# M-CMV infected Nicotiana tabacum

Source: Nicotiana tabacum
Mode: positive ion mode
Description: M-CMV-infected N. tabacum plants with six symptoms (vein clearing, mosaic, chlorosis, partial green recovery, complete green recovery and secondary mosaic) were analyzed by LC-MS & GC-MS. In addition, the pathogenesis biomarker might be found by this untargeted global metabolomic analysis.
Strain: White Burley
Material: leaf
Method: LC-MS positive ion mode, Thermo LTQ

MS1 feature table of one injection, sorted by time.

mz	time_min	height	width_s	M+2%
175.8	0.56	2.9e4	4	-
182.5	0.56	2.8e4	4	-
486.8	0.56	2.7e4	4	-
723.0	0.56	2.7e4	4	-
555.9	0.56	2.6e4	2	-
765.4	0.56	2.6e4	4	-
437.0	0.56	2.6e4	5	-
466.5	0.56	2.5e4	5	-
428.7	0.56	2.5e4	5	-
192.1	0.56	2.4e4	5	-
813.4	0.56	2.4e4	5	-
580.0	0.56	2.2e4	2	-
393.0	0.56	2.2e4	2	-
875.6	0.56	2.2e4	2	-
495.9	0.56	2.1e4	6	-
615.0	0.56	2.1e4	4	-
451.5	0.56	2.1e4	2	-
350.5	0.56	2.1e4	4	-
847.0	0.56	2.1e4	4	-
563.7	0.56	2.0e4	6	-
586.2	0.56	2.0e4	3	-
396.2	0.56	2.0e4	4	-
621.1	0.56	1.9e4	5	-
893.6	0.56	1.9e4	3	-
520.0	0.56	1.9e4	4	-
609.1	0.56	1.8e4	5	-
266.3	0.56	1.8e4	3	-
761.3	0.56	1.8e4	5	-
998.2	0.56	1.8e4	5	-
365.7	0.56	1.8e4	2	-
758.5	0.56	1.8e4	3	-
280.9	0.56	1.7e4	3	-
239.8	0.56	1.7e4	4	-
753.3	0.56	1.6e4	2	-
584.0	0.56	1.6e4	7	-
798.9	0.56	1.6e4	4	-
907.8	0.56	1.5e4	3	-
267.9	0.56	1.5e4	2	-
178.0	0.57	6.5e4	4	-
248.0	0.57	6.0e4	4	-
170.2	0.57	5.9e4	5	-
276.7	0.57	4.9e4	2	-
532.1	0.57	4.7e4	3	-
574.6	0.57	4.1e4	5	-
349.7	0.57	4.0e4	6	-
363.0	0.57	3.9e4	5	-
402.2	0.57	3.5e4	6	-
631.8	0.57	3.4e4	3	-
504.2	0.57	3.3e4	5	-
374.6	0.57	3.1e4	3	-
254.7	0.57	3.1e4	3	-
404.3	0.57	2.9e4	4	-
617.3	0.57	2.7e4	3	-
454.2	0.57	2.5e4	5	-
797.0	0.57	2.5e4	2	-
667.2	0.57	2.4e4	3	-
462.0	0.57	2.4e4	3	-
538.7	0.57	2.3e4	2	-
497.0	0.57	2.3e4	6	-
590.1	0.57	2.3e4	4	-
244.9	0.57	2.3e4	4	-
867.1	0.57	2.2e4	4	-
655.7	0.57	1.9e4	3	-
693.6	0.57	1.8e4	2	-
811.4	0.57	1.8e4	3	-
649.0	0.57	1.8e4	5	-
656.9	0.57	1.5e4	3	-
756.9	0.57	1.5e4	4	-
477.3	0.57	1.5e4	4	-
825.3	0.57	1.4e4	2	-
820.9	0.57	1.4e4	6	-
607.3	0.57	1.2e4	3	-
278.1	0.57	6.6e4	2	-
252.2	0.57	6.3e4	4	-
364.4	0.57	5.3e4	5	-
575.1	0.57	4.6e4	5	-
346.6	0.57	4.3e4	5	-
512.8	0.57	4.0e4	3	-
694.1	0.57	3.6e4	4	-
530.3	0.57	3.6e4	4	-
773.9	0.57	3.5e4	2	-
427.1	0.57	3.4e4	5	-
557.0	0.57	3.2e4	3	-
509.8	0.57	3.1e4	3	-
380.5	0.57	3.1e4	3	-
258.7	0.57	3.1e4	3	-
552.6	0.57	3.1e4	4	-
424.7	0.57	3.0e4	2	-
435.6	0.57	2.8e4	3	-
429.8	0.57	2.7e4	7	-
514.0	0.57	2.7e4	3	-
304.5	0.57	2.7e4	3	-
568.7	0.57	2.6e4	6	-
466.0	0.57	2.6e4	4	-
408.5	0.57	2.5e4	5	-
816.8	0.57	2.5e4	6	-
988.1	0.57	2.5e4	2	-
565.6	0.57	2.3e4	6	-
902.0	0.57	2.3e4	3	-
699.8	0.57	2.3e4	5	-
